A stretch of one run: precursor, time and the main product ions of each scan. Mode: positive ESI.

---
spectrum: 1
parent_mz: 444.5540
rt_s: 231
peaks:
  201.101: 57
  207.092: 55
  233.065: 67
  243.113: 50
  245.053: 50
  277.831: 54
  283.090: 50
  289.001: 45
  305.182: 52
  327.823: 56
  353.178: 49
  357.854: 45
  380.907: 56
  410.674: 68
  431.457: 64
  436.715: 54
  437.236: 92
  442.894: 100

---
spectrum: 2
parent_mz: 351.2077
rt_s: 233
peaks:
  161.058: 9
  206.071: 14
  209.119: 9
  235.100: 17
  264.181: 10
  281.151: 10
  288.122: 9
  288.197: 9
  290.977: 10
  291.130: 12
  292.882: 9
  316.098: 11
  331.121: 14
  335.146: 10
  349.145: 12
  349.194: 18
  349.206: 9
  351.212: 100

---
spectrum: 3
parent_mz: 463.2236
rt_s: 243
peaks:
  107.050: 60
  133.074: 43
  145.063: 40
  147.187: 38
  189.131: 62
  195.084: 38
  215.091: 39
  261.130: 42
  281.155: 84
  283.168: 100
  285.180: 43
  295.161: 64
  307.169: 59
  349.184: 75
  409.210: 53
  456.074: 40
  461.210: 47
  463.225: 38

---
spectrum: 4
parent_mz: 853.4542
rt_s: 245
peaks:
  135.049: 73
  395.220: 57
  416.134: 60
  422.212: 64
  441.143: 100
  457.133: 63
  466.246: 56
  467.270: 89
  564.628: 59
  750.697: 57
  797.889: 57
  809.614: 68
  838.086: 60
  850.166: 74
  851.025: 70
  851.249: 68
  851.486: 60
  853.467: 90

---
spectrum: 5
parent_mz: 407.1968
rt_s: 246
peaks:
  88.924: 67
  139.040: 71
  174.061: 65
  193.010: 80
  193.085: 68
  200.095: 68
  211.131: 79
  211.211: 73
  226.119: 76
  233.110: 77
  253.031: 70
  264.091: 83
  264.139: 76
  265.133: 85
  333.188: 76
  359.184: 68
  389.212: 83
  405.188: 100

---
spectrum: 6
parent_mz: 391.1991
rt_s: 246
peaks:
  112.987: 59
  123.092: 70
  126.100: 58
  131.079: 66
  137.006: 55
  137.094: 82
  181.073: 65
  222.088: 62
  225.073: 58
  238.142: 57
  240.127: 57
  258.134: 100
  259.159: 72
  289.089: 59
  372.231: 71
  381.240: 59
  389.194: 89
  389.250: 58

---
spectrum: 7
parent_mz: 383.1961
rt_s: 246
peaks:
  123.045: 50
  133.099: 25
  161.055: 29
  166.041: 25
  169.035: 25
  181.086: 30
  186.140: 28
  197.124: 26
  225.067: 30
  225.115: 37
  233.048: 27
  251.122: 26
  335.324: 28
  355.137: 25
  367.147: 30
  381.199: 42
  381.235: 76
  383.197: 100

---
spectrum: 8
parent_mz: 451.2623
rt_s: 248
peaks:
  76.070: 23
  163.080: 27
  164.073: 21
  175.079: 24
  181.052: 26
  268.084: 29
  270.092: 24
  279.176: 20
  300.058: 21
  344.232: 20
  379.215: 24
  412.293: 23
  413.211: 36
  415.224: 23
  431.213: 22
  436.278: 22
  449.250: 54
  451.265: 100

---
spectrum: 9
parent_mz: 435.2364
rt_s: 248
peaks:
  225.073: 24
  240.106: 27
  256.111: 31
  268.114: 25
  277.134: 23
  281.161: 28
  295.062: 27
  301.148: 23
  375.189: 29
  381.237: 26
  386.129: 24
  386.438: 29
  415.147: 26
  417.189: 23
  420.215: 23
  433.220: 24
  433.250: 33
  435.238: 100

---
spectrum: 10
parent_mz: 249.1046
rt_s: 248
peaks:
  118.064: 77
  120.066: 100
  133.106: 51
  158.966: 60
  185.934: 66
  200.825: 91
  207.035: 70
  219.017: 74
  231.166: 91
  246.023: 83
  247.098: 74
  247.132: 60

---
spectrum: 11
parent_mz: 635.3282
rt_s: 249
peaks:
  75.888: 70
  133.085: 78
  137.066: 75
  184.077: 68
  185.072: 66
  246.117: 74
  281.148: 74
  313.189: 64
  319.160: 70
  331.146: 63
  335.182: 74
  441.758: 70
  557.133: 63
  563.721: 63
  592.988: 100
  596.060: 78
  632.253: 71
  633.583: 71

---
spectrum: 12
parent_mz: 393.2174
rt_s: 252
peaks:
  121.028: 37
  125.996: 37
  127.077: 34
  133.081: 32
  159.111: 33
  180.073: 33
  209.154: 53
  219.103: 27
  221.158: 28
  298.179: 29
  334.171: 31
  335.223: 34
  337.113: 35
  341.211: 30
  357.233: 32
  375.253: 29
  391.155: 55
  391.212: 100

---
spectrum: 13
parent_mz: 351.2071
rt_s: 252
peaks:
  123.042: 20
  172.976: 22
  189.052: 22
  211.148: 21
  213.134: 22
  235.129: 24
  240.192: 22
  248.082: 23
  279.133: 18
  286.075: 19
  295.052: 19
  311.909: 23
  315.204: 18
  317.207: 20
  333.196: 23
  334.199: 33
  349.157: 25
  349.201: 100

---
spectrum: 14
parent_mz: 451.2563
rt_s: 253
peaks:
  99.057: 35
  187.122: 32
  209.145: 33
  223.034: 34
  227.129: 40
  237.120: 34
  259.095: 34
  264.159: 34
  309.127: 43
  375.233: 31
  380.215: 38
  383.654: 34
  394.118: 33
  396.211: 34
  413.259: 55
  448.203: 35
  449.249: 100
  449.326: 49

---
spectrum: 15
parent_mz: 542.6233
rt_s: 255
peaks:
  173.959: 37
  203.093: 46
  252.983: 41
  254.134: 37
  276.161: 39
  301.121: 40
  301.846: 43
  306.121: 37
  433.170: 40
  485.655: 50
  500.438: 46
  507.488: 41
  521.155: 46
  540.303: 43
  540.622: 100
  540.794: 55
  540.959: 67
  541.008: 46

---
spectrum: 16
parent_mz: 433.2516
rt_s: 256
peaks:
  121.038: 98
  133.064: 83
  150.887: 85
  158.068: 78
  209.131: 94
  222.159: 87
  224.160: 81
  224.255: 91
  235.083: 83
  251.059: 70
  281.138: 72
  283.151: 100
  300.178: 76
  375.163: 87
  379.218: 72
  386.129: 83
  394.208: 98
  423.698: 87

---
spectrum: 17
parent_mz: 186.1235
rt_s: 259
peaks:
  114.955: 37
  141.953: 33
  145.007: 35
  145.105: 100
  146.103: 30
  147.111: 42
  163.113: 68
  164.113: 35
  167.005: 27
  167.138: 40
  170.131: 38
  183.120: 28
  184.102: 49
  184.142: 31

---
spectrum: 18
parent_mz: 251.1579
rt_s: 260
peaks:
  108.035: 10
  131.079: 8
  153.093: 10
  175.113: 12
  212.991: 8
  230.973: 8
  231.085: 11
  233.147: 9
  233.207: 5
  234.154: 8
  235.144: 11
  242.111: 4
  249.147: 23
  251.162: 100

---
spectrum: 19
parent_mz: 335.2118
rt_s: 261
peaks:
  146.827: 34
  151.132: 39
  183.133: 42
  191.105: 36
  212.066: 42
  217.846: 44
  225.118: 51
  226.045: 43
  237.114: 38
  255.061: 35
  261.185: 41
  276.082: 44
  277.176: 79
  289.160: 43
  299.183: 53
  317.207: 34
  327.153: 39
  333.202: 100

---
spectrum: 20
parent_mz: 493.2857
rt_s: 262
peaks:
  151.071: 41
  156.959: 44
  201.045: 41
  252.174: 44
  265.133: 75
  265.140: 61
  268.157: 45
  273.094: 39
  275.120: 50
  310.308: 40
  356.853: 43
  455.221: 39
  468.665: 45
  473.254: 45
  474.227: 53
  475.263: 100
  490.519: 39
  491.253: 61

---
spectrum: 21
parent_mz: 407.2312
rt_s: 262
peaks:
  150.116: 46
  183.157: 45
  199.094: 47
  227.117: 44
  232.105: 50
  239.933: 51
  246.114: 42
  251.163: 47
  263.115: 50
  292.102: 60
  300.147: 45
  338.199: 53
  353.257: 53
  373.012: 47
  387.206: 48
  390.259: 50
  404.254: 56
  405.189: 100

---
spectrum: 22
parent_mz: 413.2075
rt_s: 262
peaks:
  94.949: 80
  114.124: 74
  124.050: 80
  207.107: 70
  207.138: 69
  219.111: 87
  241.106: 85
  242.059: 90
  245.144: 79
  257.180: 77
  273.071: 66
  323.144: 82
  359.162: 72
  378.037: 100
  390.947: 79
  393.260: 74
  395.213: 70
  411.183: 92

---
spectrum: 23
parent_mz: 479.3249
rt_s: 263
peaks:
  109.074: 24
  111.079: 25
  120.079: 25
  190.962: 25
  245.150: 25
  251.162: 100
  252.168: 25
  261.104: 30
  279.119: 24
  293.199: 26
  301.138: 24
  301.176: 25
  339.093: 24
  361.259: 25
  429.108: 26
  440.136: 29
  458.232: 30
  477.235: 74

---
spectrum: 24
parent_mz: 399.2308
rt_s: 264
peaks:
  147.086: 20
  162.070: 22
  209.082: 20
  211.119: 24
  235.135: 19
  243.153: 22
  247.145: 23
  263.099: 20
  279.249: 18
  333.163: 20
  343.262: 25
  351.001: 25
  365.245: 21
  379.261: 19
  385.246: 19
  397.179: 18
  397.216: 35
  399.234: 100

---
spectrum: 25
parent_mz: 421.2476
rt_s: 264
peaks:
  148.992: 47
  205.087: 66
  317.143: 33
  335.077: 46
  338.188: 42
  343.159: 39
  352.206: 31
  355.089: 32
  367.241: 39
  401.234: 45
  401.278: 40
  402.228: 42
  407.193: 31
  419.151: 33
  419.204: 54
  419.237: 50
  419.275: 68
  421.251: 100

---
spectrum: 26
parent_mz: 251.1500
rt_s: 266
peaks:
  107.090: 51
  123.079: 100
  125.099: 60
  126.962: 46
  136.015: 56
  136.054: 52
  170.815: 30
  189.123: 46
  205.155: 46
  215.015: 48
  216.140: 61
  233.159: 46
  234.166: 37
  239.092: 65
  249.111: 48
  249.143: 56

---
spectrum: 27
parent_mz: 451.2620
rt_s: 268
peaks:
  124.046: 25
  135.079: 23
  160.992: 22
  179.110: 24
  196.867: 23
  277.194: 25
  305.220: 25
  335.183: 41
  335.784: 24
  341.181: 21
  363.213: 23
  389.237: 23
  431.276: 29
  432.263: 28
  433.242: 24
  449.079: 22
  449.242: 34
  451.268: 100

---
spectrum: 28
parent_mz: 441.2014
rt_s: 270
peaks:
  110.070: 65
  151.115: 50
  153.101: 48
  170.111: 47
  190.126: 48
  198.053: 44
  249.105: 40
  257.090: 41
  261.110: 100
  284.143: 41
  353.137: 39
  369.170: 48
  394.094: 45
  394.212: 51
  407.277: 43
  413.441: 44
  439.258: 75
  439.301: 45

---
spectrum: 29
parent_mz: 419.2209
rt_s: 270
peaks:
  107.055: 14
  175.076: 15
  205.092: 21
  213.115: 26
  214.117: 14
  227.132: 24
  231.120: 37
  244.788: 14
  245.141: 43
  261.113: 16
  263.092: 15
  287.093: 17
  287.140: 15
  292.051: 17
  320.128: 18
  357.128: 14
  401.215: 100
  417.227: 15

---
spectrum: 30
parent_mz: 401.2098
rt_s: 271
peaks:
  125.135: 81
  131.052: 70
  133.104: 73
  137.057: 73
  139.080: 81
  151.042: 84
  158.111: 70
  171.104: 76
  211.064: 70
  215.029: 75
  227.123: 95
  313.320: 94
  320.267: 71
  345.252: 79
  362.069: 78
  373.135: 89
  380.126: 75
  399.200: 100

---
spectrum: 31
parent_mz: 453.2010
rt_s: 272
peaks:
  99.041: 16
  123.044: 18
  179.070: 18
  184.107: 20
  211.058: 19
  225.112: 18
  231.128: 17
  260.767: 17
  261.113: 37
  263.097: 20
  309.167: 25
  315.123: 17
  335.190: 34
  336.171: 17
  416.759: 21
  435.684: 16
  443.194: 16
  451.266: 100

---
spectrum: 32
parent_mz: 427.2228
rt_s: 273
peaks:
  97.098: 57
  111.081: 49
  125.077: 53
  129.066: 58
  135.083: 51
  139.115: 55
  151.012: 59
  159.101: 55
  165.051: 100
  255.084: 62
  325.172: 50
  368.272: 59
  372.159: 54
  393.186: 52
  410.243: 53
  411.186: 62
  413.218: 51
  425.246: 54

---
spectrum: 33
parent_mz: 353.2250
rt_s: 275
peaks:
  109.060: 82
  158.058: 56
  159.111: 96
  172.108: 76
  225.778: 56
  239.132: 78
  246.064: 60
  261.088: 76
  293.175: 75
  303.703: 56
  307.090: 73
  331.056: 76
  333.156: 100
  334.196: 69
  337.182: 65
  346.666: 67
  346.715: 65
  351.210: 98

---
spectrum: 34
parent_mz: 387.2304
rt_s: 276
peaks:
  105.001: 84
  121.103: 74
  125.101: 77
  151.037: 67
  161.063: 85
  195.087: 95
  200.002: 74
  203.065: 77
  226.143: 67
  235.087: 82
  239.104: 67
  245.144: 66
  250.104: 70
  268.120: 100
  275.044: 89
  327.045: 75
  370.268: 72
  385.297: 69

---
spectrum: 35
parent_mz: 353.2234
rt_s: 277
peaks:
  128.941: 12
  173.138: 10
  179.811: 9
  184.080: 14
  188.046: 14
  201.121: 10
  217.156: 10
  217.274: 11
  237.105: 10
  241.104: 13
  254.089: 15
  270.200: 10
  323.108: 12
  335.226: 15
  343.756: 13
  351.176: 20
  351.212: 32
  353.225: 100

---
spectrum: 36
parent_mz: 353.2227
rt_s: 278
peaks:
  107.088: 20
  141.099: 18
  161.093: 22
  168.071: 23
  179.003: 17
  185.137: 18
  188.090: 17
  191.148: 22
  226.116: 22
  239.086: 20
  293.158: 21
  316.194: 17
  331.302: 15
  333.192: 9
  351.139: 16
  351.183: 20
  351.206: 100
  351.415: 7

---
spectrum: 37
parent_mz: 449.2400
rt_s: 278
peaks:
  135.095: 64
  174.797: 61
  190.948: 56
  205.067: 57
  248.132: 58
  259.156: 55
  267.166: 71
  280.111: 64
  304.168: 66
  311.227: 70
  331.183: 66
  336.131: 58
  355.118: 60
  382.232: 62
  413.292: 56
  419.245: 57
  446.750: 75
  447.229: 100

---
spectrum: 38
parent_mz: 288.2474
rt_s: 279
peaks:
  117.060: 35
  119.085: 28
  123.084: 30
  165.056: 40
  165.127: 27
  169.164: 31
  193.157: 38
  201.124: 28
  202.085: 43
  221.022: 27
  222.142: 31
  222.221: 48
  231.833: 28
  234.221: 28
  249.139: 27
  250.225: 30
  252.231: 100
  253.233: 34

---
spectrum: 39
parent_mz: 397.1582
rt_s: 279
peaks:
  127.070: 23
  148.045: 19
  155.107: 21
  175.045: 28
  176.044: 22
  211.136: 19
  221.128: 20
  245.118: 40
  246.125: 25
  265.143: 20
  304.022: 20
  348.139: 18
  360.124: 20
  372.255: 19
  377.264: 30
  395.215: 18
  395.228: 25
  397.161: 100

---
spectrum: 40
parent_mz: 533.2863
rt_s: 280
peaks:
  83.911: 32
  192.107: 33
  213.087: 32
  237.102: 31
  241.199: 34
  251.135: 33
  271.104: 35
  281.158: 38
  307.187: 34
  391.203: 34
  479.198: 37
  499.130: 36
  509.154: 31
  515.271: 34
  517.155: 36
  531.259: 52
  531.356: 34
  533.289: 100

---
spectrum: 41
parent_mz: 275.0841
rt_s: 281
peaks:
  160.964: 100
  165.040: 68
  175.026: 52
  195.009: 44
  197.052: 58
  209.814: 15
  211.070: 47
  214.124: 63
  215.120: 76
  216.125: 56
  273.015: 93
  273.117: 29

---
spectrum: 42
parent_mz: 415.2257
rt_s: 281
peaks:
  107.148: 14
  117.069: 16
  133.104: 15
  171.104: 14
  191.074: 14
  269.151: 14
  272.196: 14
  314.205: 23
  341.207: 15
  358.167: 14
  367.165: 15
  377.233: 13
  379.405: 14
  388.864: 15
  396.096: 17
  397.215: 35
  397.257: 15
  415.231: 100

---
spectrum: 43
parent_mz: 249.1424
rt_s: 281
peaks:
  97.068: 31
  116.981: 26
  135.053: 24
  136.006: 31
  145.123: 10
  155.110: 34
  164.182: 26
  189.167: 27
  192.077: 40
  208.136: 26
  213.139: 31
  230.033: 26
  231.088: 28
  233.150: 26
  247.103: 29
  249.145: 100

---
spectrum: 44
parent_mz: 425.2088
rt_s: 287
peaks:
  109.105: 29
  212.089: 28
  238.154: 23
  261.108: 29
  271.153: 23
  287.093: 26
  309.141: 28
  315.207: 23
  340.145: 27
  343.679: 23
  351.157: 26
  359.886: 23
  384.215: 30
  405.159: 23
  407.249: 24
  408.237: 26
  423.234: 78
  425.214: 100

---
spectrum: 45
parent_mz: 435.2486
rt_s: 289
peaks:
  107.086: 30
  125.094: 31
  126.096: 29
  167.087: 38
  167.113: 30
  219.116: 36
  227.126: 68
  238.044: 26
  260.089: 31
  273.153: 26
  285.184: 26
  295.213: 37
  340.153: 28
  397.209: 26
  399.076: 36
  415.226: 51
  433.218: 97
  433.255: 100

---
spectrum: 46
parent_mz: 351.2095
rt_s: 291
peaks:
  107.094: 90
  110.064: 63
  125.054: 90
  136.973: 86
  195.098: 65
  197.072: 72
  206.037: 81
  207.090: 81
  230.166: 70
  236.095: 86
  237.145: 67
  257.116: 74
  275.199: 61
  278.143: 70
  293.175: 82
  299.207: 72
  307.146: 77
  349.195: 100

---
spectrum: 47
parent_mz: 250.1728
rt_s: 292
peaks:
  117.067: 83
  136.080: 84
  145.101: 100
  151.978: 78
  158.061: 33
  177.097: 86
  177.128: 53
  188.923: 77
  193.047: 62
  207.018: 75
  208.088: 52
  229.988: 52
  234.163: 69
  235.169: 87
  235.239: 44
  248.141: 62

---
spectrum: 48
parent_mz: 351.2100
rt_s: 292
peaks:
  101.060: 14
  110.106: 8
  153.086: 11
  179.107: 9
  207.075: 8
  224.110: 13
  261.133: 7
  289.191: 11
  291.212: 10
  315.197: 8
  317.207: 7
  327.092: 8
  333.203: 10
  334.687: 12
  335.146: 13
  349.164: 12
  349.202: 56
  351.215: 100

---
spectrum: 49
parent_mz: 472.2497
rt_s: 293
peaks:
  95.082: 69
  97.100: 72
  99.043: 67
  153.126: 64
  183.096: 67
  247.130: 80
  261.101: 94
  345.071: 67
  359.671: 69
  363.259: 64
  401.198: 64
  424.232: 75
  439.247: 66
  451.284: 70
  453.333: 73
  455.240: 94
  455.666: 100
  470.680: 64

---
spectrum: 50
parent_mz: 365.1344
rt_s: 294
peaks:
  131.079: 7
  147.112: 7
  151.071: 8
  155.087: 9
  167.105: 7
  189.126: 8
  197.046: 8
  201.881: 10
  205.089: 8
  219.848: 7
  267.212: 7
  308.683: 8
  319.025: 8
  326.099: 8
  327.174: 8
  363.168: 12
  363.225: 8
  365.135: 100

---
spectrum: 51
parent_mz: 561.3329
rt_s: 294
peaks:
  87.951: 50
  139.073: 50
  250.162: 100
  288.802: 44
  311.178: 50
  325.657: 62
  335.172: 43
  337.105: 63
  369.143: 50
  431.238: 49
  448.241: 45
  491.396: 50
  498.974: 50
  558.302: 100
  559.125: 47
  559.245: 62
  559.282: 62
  559.314: 51

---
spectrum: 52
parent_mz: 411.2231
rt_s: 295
peaks:
  90.056: 49
  95.094: 58
  125.059: 52
  133.067: 51
  135.083: 49
  143.108: 52
  149.135: 45
  219.061: 54
  223.136: 54
  229.047: 48
  239.117: 53
  246.157: 63
  263.096: 58
  263.125: 49
  339.240: 64
  341.244: 48
  377.278: 49
  409.234: 100

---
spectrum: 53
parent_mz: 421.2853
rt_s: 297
peaks:
  99.039: 28
  133.106: 24
  171.028: 23
  179.065: 22
  217.139: 28
  243.119: 23
  250.980: 22
  287.049: 29
  289.191: 27
  291.106: 27
  295.097: 22
  318.080: 27
  366.864: 26
  385.168: 23
  409.779: 27
  419.187: 24
  419.248: 59
  421.290: 100

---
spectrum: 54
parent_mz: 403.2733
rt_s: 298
peaks:
  129.163: 19
  188.180: 17
  207.124: 14
  225.958: 18
  226.216: 100
  227.214: 26
  247.070: 18
  251.103: 17
  271.250: 22
  301.145: 19
  308.116: 19
  336.773: 15
  343.217: 14
  350.240: 15
  356.188: 21
  366.117: 17
  386.223: 15
  389.249: 15

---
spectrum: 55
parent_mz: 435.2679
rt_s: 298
peaks:
  103.052: 13
  144.086: 12
  177.038: 14
  183.055: 13
  223.089: 14
  229.086: 12
  233.156: 14
  245.135: 19
  248.207: 19
  249.117: 15
  303.155: 19
  323.953: 17
  337.405: 21
  365.150: 15
  418.263: 13
  433.214: 26
  433.251: 31
  435.269: 100

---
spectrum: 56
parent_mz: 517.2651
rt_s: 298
peaks:
  149.811: 82
  215.082: 74
  227.123: 68
  248.988: 85
  250.917: 69
  301.155: 76
  307.219: 93
  377.267: 100
  398.182: 79
  419.240: 71
  461.265: 78
  461.971: 78
  471.233: 87
  483.219: 66
  497.255: 68
  498.978: 78
  507.260: 69
  515.258: 85

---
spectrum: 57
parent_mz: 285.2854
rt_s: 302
peaks:
  151.017: 28
  159.129: 35
  201.127: 33
  203.017: 27
  211.136: 23
  214.085: 23
  225.100: 24
  240.241: 25
  248.097: 32
  251.204: 33
  260.217: 26
  265.247: 26
  267.225: 23
  274.150: 24
  283.136: 27
  283.177: 25
  283.264: 33
  285.287: 100

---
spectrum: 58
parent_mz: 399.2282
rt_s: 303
peaks:
  79.091: 66
  107.090: 75
  125.059: 81
  131.002: 73
  150.101: 83
  156.120: 86
  185.132: 88
  211.139: 66
  249.095: 86
  260.144: 80
  278.820: 64
  283.171: 69
  344.229: 75
  358.103: 78
  372.186: 81
  374.262: 80
  397.251: 69
  397.285: 100

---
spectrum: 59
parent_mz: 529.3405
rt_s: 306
peaks:
  179.099: 26
  226.110: 28
  227.111: 43
  249.186: 31
  262.047: 32
  266.139: 27
  345.252: 29
  403.178: 30
  403.234: 29
  409.235: 27
  453.082: 31
  458.389: 27
  483.232: 35
  514.354: 30
  523.257: 36
  527.288: 37
  527.324: 39
  529.345: 100

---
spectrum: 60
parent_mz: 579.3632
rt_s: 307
peaks:
  199.088: 62
  214.056: 80
  219.147: 64
  295.175: 62
  310.907: 71
  355.175: 59
  359.188: 67
  366.155: 65
  379.215: 72
  392.266: 77
  400.831: 62
  438.226: 61
  461.326: 77
  524.332: 62
  536.512: 62
  541.169: 72
  559.311: 85
  577.330: 100

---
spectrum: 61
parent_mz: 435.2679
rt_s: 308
peaks:
  111.039: 14
  167.156: 14
  200.137: 19
  203.079: 13
  233.159: 14
  277.045: 17
  318.680: 22
  319.181: 15
  320.188: 13
  325.269: 14
  393.221: 12
  407.831: 12
  417.165: 16
  425.704: 15
  432.242: 14
  433.220: 36
  433.255: 34
  435.271: 100

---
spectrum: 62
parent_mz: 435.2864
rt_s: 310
peaks:
  127.077: 57
  137.010: 43
  199.139: 45
  214.088: 46
  217.162: 46
  245.140: 42
  285.094: 48
  301.197: 52
  302.057: 44
  333.156: 52
  382.119: 45
  403.178: 46
  406.161: 47
  415.267: 53
  419.216: 43
  433.223: 88
  433.239: 88
  433.250: 100

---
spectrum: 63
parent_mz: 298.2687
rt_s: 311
peaks:
  108.075: 13
  150.929: 10
  153.094: 15
  197.111: 11
  197.186: 10
  214.102: 13
  233.980: 14
  239.246: 12
  251.249: 11
  252.255: 10
  257.249: 17
  262.251: 18
  275.261: 10
  279.249: 12
  280.091: 10
  280.264: 100
  280.324: 13
  281.269: 36

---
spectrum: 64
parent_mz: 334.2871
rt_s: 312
peaks:
  107.884: 53
  108.091: 46
  138.070: 62
  150.971: 47
  175.110: 63
  182.082: 53
  205.015: 72
  212.884: 42
  215.076: 51
  221.155: 59
  280.261: 46
  291.117: 58
  296.802: 46
  299.117: 71
  299.279: 45
  305.161: 66
  316.283: 79
  332.276: 100

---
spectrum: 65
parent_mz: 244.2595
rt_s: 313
peaks:
  135.056: 20
  164.869: 9
  175.113: 10
  179.091: 13
  183.179: 10
  206.203: 29
  228.204: 7
  242.096: 13
  244.262: 100

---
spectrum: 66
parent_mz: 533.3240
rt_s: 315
peaks:
  141.101: 57
  196.106: 54
  231.131: 54
  245.141: 63
  337.160: 57
  337.979: 55
  345.229: 58
  346.240: 65
  373.188: 56
  373.221: 87
  374.222: 98
  435.264: 56
  441.293: 100
  466.259: 55
  514.169: 58
  515.329: 61
  530.966: 68
  531.299: 65

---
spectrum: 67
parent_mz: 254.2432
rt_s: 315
peaks:
  91.050: 39
  135.120: 49
  141.094: 28
  193.990: 35
  195.922: 42
  197.113: 35
  211.133: 29
  214.099: 49
  215.184: 30
  224.086: 42
  224.193: 28
  224.241: 41
  225.246: 48
  236.248: 30
  237.178: 37
  245.072: 48
  252.158: 36
  254.246: 100

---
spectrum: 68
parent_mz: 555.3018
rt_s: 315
peaks:
  121.065: 20
  189.115: 21
  229.107: 20
  236.786: 21
  237.105: 19
  272.252: 18
  287.122: 24
  296.154: 21
  349.239: 20
  364.850: 20
  367.138: 20
  369.245: 22
  531.617: 20
  536.525: 19
  539.175: 21
  539.318: 21
  553.308: 21
  555.310: 100

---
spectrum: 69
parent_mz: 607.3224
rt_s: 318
peaks:
  121.095: 48
  139.023: 59
  189.139: 50
  251.147: 54
  270.141: 47
  416.263: 57
  445.245: 64
  480.842: 54
  490.153: 51
  545.553: 48
  587.346: 100
  603.987: 48
  604.390: 61
  604.697: 50
  605.326: 68
  605.360: 64
  605.396: 55
  607.325: 74

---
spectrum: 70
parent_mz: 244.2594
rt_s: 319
peaks:
  119.084: 83
  128.953: 70
  139.108: 79
  159.119: 47
  191.085: 100
  208.171: 91
  238.126: 66
  242.285: 70

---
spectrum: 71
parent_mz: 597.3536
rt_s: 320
peaks:
  109.066: 52
  127.117: 63
  135.109: 51
  169.043: 46
  193.068: 55
  197.091: 47
  213.032: 55
  213.061: 46
  249.167: 50
  257.173: 46
  281.138: 57
  289.143: 47
  319.145: 55
  411.230: 49
  428.155: 49
  581.989: 48
  594.327: 51
  597.362: 100

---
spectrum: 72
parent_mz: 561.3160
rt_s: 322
peaks:
  213.106: 34
  225.904: 23
  227.128: 36
  281.174: 27
  281.214: 23
  299.176: 22
  355.211: 24
  365.233: 23
  373.224: 26
  374.234: 34
  387.238: 54
  388.239: 24
  401.219: 72
  415.233: 47
  525.304: 33
  543.310: 100
  544.311: 22
  559.312: 22

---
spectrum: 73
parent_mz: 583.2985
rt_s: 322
peaks:
  123.046: 56
  125.095: 81
  165.127: 41
  225.153: 50
  265.266: 41
  305.178: 40
  312.235: 47
  365.131: 47
  399.235: 43
  413.384: 51
  415.256: 43
  455.700: 66
  477.792: 44
  512.757: 48
  563.281: 43
  580.343: 62
  581.334: 100
  581.379: 49

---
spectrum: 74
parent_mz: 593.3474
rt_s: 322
peaks:
  155.127: 56
  196.103: 56
  203.073: 62
  245.072: 47
  277.137: 48
  289.185: 48
  342.189: 48
  342.219: 47
  409.170: 51
  424.231: 49
  441.247: 59
  443.248: 54
  461.291: 58
  479.257: 52
  523.289: 48
  568.238: 48
  591.309: 55
  591.341: 100

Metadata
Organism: Homo sapiens
MS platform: maXis
Preparation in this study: Moist swabs (50% ethanol), extracted in ethanol-water (1:1); reverse-phase C18 LC, ESI positive, Bruker maXis Impact MS/MS.
This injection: extract: ethanol-water (1:1); material: skin swab; method: electrospray ionization (positive), C18 reverse phase, maXis Impact; clinical group: healthy
Study: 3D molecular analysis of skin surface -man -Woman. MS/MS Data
